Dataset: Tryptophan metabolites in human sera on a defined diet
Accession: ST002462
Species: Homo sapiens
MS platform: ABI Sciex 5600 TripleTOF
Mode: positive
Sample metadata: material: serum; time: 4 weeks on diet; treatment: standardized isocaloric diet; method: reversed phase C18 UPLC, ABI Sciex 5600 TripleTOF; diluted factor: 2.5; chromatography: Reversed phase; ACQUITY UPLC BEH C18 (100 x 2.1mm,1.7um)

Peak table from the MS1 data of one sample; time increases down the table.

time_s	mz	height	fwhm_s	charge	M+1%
366	142.980	2.6e2	12	-	-
366	313.181	2.3e2	32	-	-
366	125.070	2.2e2	12	-	-
366	174.129	2.1e2	9	-	-
366	347.209	2.1e2	16	-	-
366	199.117	2.0e2	11	-	-
366	110.970	2.0e2	23	-	-
366	235.194	2.0e2	23	-	-
366	123.090	2.0e2	28	-	-
366	225.139	1.9e2	16	-	-
366	167.933	1.9e2	44	-	-
366	163.092	1.8e2	14	-	-
366	279.190	1.6e2	25	-	-
366	218.128	1.3e2	9	-	-
366	135.958	1.2e2	64	-	-
366	113.045	1.0e2	55	-	-
366	229.168	9.7e1	28	-	-
366	253.173	7.7e1	21	-	-
366	102.963	7.3e1	18	-	-
368	184.153	2.1e2	7	-	-
368	223.157	1.4e2	16	-	-
373	159.107	6.0e2	7	-	-
373	125.107	3.0e2	16	-	-
373	153.069	7.0e1	18	-	-
375	139.088	2.9e2	14	-	-
375	253.210	1.6e2	21	-	-
375	221.178	1.5e2	14	-	-
375	107.960	1.4e2	23	-	-
375	171.096	1.3e2	25	-	-
375	98.068	1.2e2	34	-	-
375	167.086	1.1e2	21	-	-
375	91.513	1.0e2	16	-	-
375	191.127	9.7e1	60	-	-
375	154.983	9.3e1	14	-	-
377	120.091	5.9e2	14	-	-
377	355.273	3.2e2	7	-	-
377	218.047	2.9e2	23	-	-
377	153.106	2.1e2	16	-	-
377	227.155	1.9e2	16	-	-
377	161.028	1.8e2	57	-	-
377	239.156	1.1e2	23	-	-
377	275.921	1.1e2	25	-	-
377	110.018	8.3e1	113	-	-
377	157.100	7.9e1	16	-	-
377	188.033	7.3e1	14	-	-
377	83.055	4.7e1	32	-	-
380	303.213	6.3e2	18	-	-
380	171.117	5.2e2	18	-	-
380	220.137	4.0e2	11	-	-
380	125.072	3.6e2	14	-	-
380	123.065	3.4e2	16	-	-
380	304.218	2.8e2	14	-	-
380	143.085	2.5e2	18	-	-
380	108.090	2.3e2	41	-	-
380	367.344	2.2e2	9	-	-
380	167.124	1.8e2	11	-	-
380	243.142	1.8e2	11	-	-
380	310.213	1.8e2	9	-	-
380	313.095	1.6e2	11	-	-
380	225.135	1.6e2	14	-	-
380	281.229	1.6e2	18	-	-
380	265.137	1.6e2	32	-	-
380	138.991	1.5e2	41	-	-
380	141.996	1.4e2	16	-	-
380	118.134	1.4e2	18	-	-
380	104.017	1.2e2	41	-	-
380	223.086	9.5e1	41	-	-
380	243.910	8.5e1	16	-	-
380	393.346	8.4e1	18	-	-
380	165.111	8.2e1	18	-	-
380	100.120	6.4e1	55	-	-
380	131.963	5.5e1	14	-	-
382	239.116	5.8e2	11	-	-
382	153.038	5.2e2	11	-	-
382	175.053	3.8e2	14	-	-
382	55.937	2.6e2	67	-	-
382	252.183	1.2e2	14	-	-
384	163.092	6.4e2	14	-	-
384	146.074	6.0e2	11	-	-
384	336.166	5.5e2	11	-	-
384	160.091	4.0e2	9	-	-
384	141.002	2.8e2	18	-	-
384	137.109	2.7e2	9	-	-
384	98.992	2.5e2	14	-	-
384	149.106	2.4e2	53	-	-
384	144.077	2.4e2	16	-	-
384	127.051	2.3e2	12	-	-
384	239.262	2.1e2	14	-	-
384	135.092	1.9e2	12	-	-
384	355.150	1.9e2	16	-	-
384	137.074	1.8e2	9	-	-
384	140.001	1.6e2	41	-	-
384	221.104	1.5e2	14	-	-
384	131.129	1.1e2	16	-	-
384	97.072	9.8e1	18	-	-
384	133.040	7.7e1	44	-	-
387	217.129	4.7e2	21	-	-
387	151.126	4.2e2	14	-	-
387	179.125	3.9e2	16	-	-
387	138.067	1.0e2	23	-	-
387	109.038	5.2e1	14	-	-
389	339.309	2.7e2	16	-	-
389	158.095	2.3e2	14	-	-
389	116.986	1.7e2	7	-	-
389	128.079	1.5e2	12	-	-
389	133.941	1.1e2	21	-	-
389	186.005	7.9e1	32	-	-
393	87.050	2.6e2	7	-	-
393	171.014	1.3e2	28	-	-
393	160.978	9.5e1	76	-	-
393	148.108	5.2e1	21	-	-
396	134.084	7.8e1	28	-	-
396	74.942	5.0e1	41	-	-
398	371.145	2.1e2	11	-	-
398	178.140	8.1e1	51	-	-
398	84.951	7.2e1	28	-	-
400	243.146	8.5e1	18	-	-
400	83.056	5.9e1	23	-	-
400	153.069	5.8e1	18	-	-
400	111.975	5.7e1	44	-	-
403	193.104	5.2e2	14	-	-
403	113.973	5.2e2	23	-	-
403	109.110	4.6e2	11	-	-
403	97.973	3.6e2	48	-	-
403	126.976	3.6e2	110	-	-
403	151.091	3.0e2	16	-	-
403	146.075	2.8e2	9	-	-
403	301.180	2.7e2	32	-	-
403	234.116	2.6e2	11	-	-
403	313.179	2.6e2	25	-	-
403	209.962	2.5e2	9	-	-
403	325.261	2.4e2	11	-	-
403	371.356	2.1e2	18	-	-
403	225.982	2.0e2	7	-	-
403	167.123	1.9e2	16	-	-
403	186.167	1.6e2	11	-	-
403	151.939	1.5e2	16	-	-
403	187.078	1.5e2	39	-	-
403	111.053	1.4e2	14	-	-
403	211.118	1.4e2	18	-	-
403	209.102	1.3e2	11	-	-
403	196.933	1.3e2	14	-	-
403	86.066	1.3e2	16	-	-
403	262.888	1.3e2	9	-	-
403	392.336	1.2e2	44	-	-
403	251.153	1.1e2	14	-	-
403	113.069	1.1e2	28	-	-
403	152.087	9.6e1	18	-	-
403	102.963	9.5e1	11	-	-
403	101.067	9.4e1	18	-	-
403	218.952	9.2e1	37	-	-
403	116.080	8.7e1	53	-	-
403	124.051	7.8e1	28	-	-
403	275.918	7.8e1	32	-	-
403	154.982	7.7e1	39	-	-
403	129.983	5.3e1	18	-	-
405	181.104	4.8e2	9	-	-
405	126.972	3.2e2	30	-	-
405	135.092	1.7e2	18	-	-
405	109.074	1.2e2	25	-	-
405	179.089	8.3e1	23	-	-
405	127.087	8.2e1	64	-	-
405	160.112	4.8e1	16	-	-
405	108.053	4.3e1	18	-	-
405	102.063	3.6e1	34	-	-
407	183.120	5.5e2	14	-	-
407	119.096	2.4e2	21	-	-
407	169.139	1.8e2	21	-	-
407	243.910	1.8e2	14	-	-
407	137.109	1.5e2	23	-	-
407	197.138	1.3e2	12	-	-
407	207.195	1.1e2	23	-	-
407	128.118	1.0e2	30	-	-
407	279.155	9.4e1	23	-	-
407	103.965	9.2e1	23	-	-
407	93.077	8.7e1	25	-	-
407	143.094	6.8e1	30	-	-
410	61.011	1.2e2	92	-	-
410	74.065	7.6e1	92	-	-
410	302.177	6.5e1	25	-	-
410	115.086	5.1e1	25	-	-
410	56.015	4.7e1	32	-	-
412	347.245	5.6e2	23	-	-
412	140.106	3.9e2	14	-	-
412	139.124	3.8e2	14	-	-
412	131.980	2.7e2	16	-	-
412	281.168	2.6e2	16	-	-
412	169.102	2.4e2	14	-	-
412	235.195	2.4e2	11	-	-
412	99.956	2.2e2	16	-	-
412	124.097	2.1e2	53	-	-
412	154.104	2.1e2	14	-	-
412	172.115	2.0e2	18	-	-
412	193.987	1.7e2	11	-	-
412	270.309	1.7e2	18	-	-
412	101.972	1.7e2	18	-	-
412	100.940	1.6e2	23	-	-
412	97.961	1.5e2	16	-	-
412	108.971	1.3e2	14	-	-
412	101.949	1.3e2	18	-	-
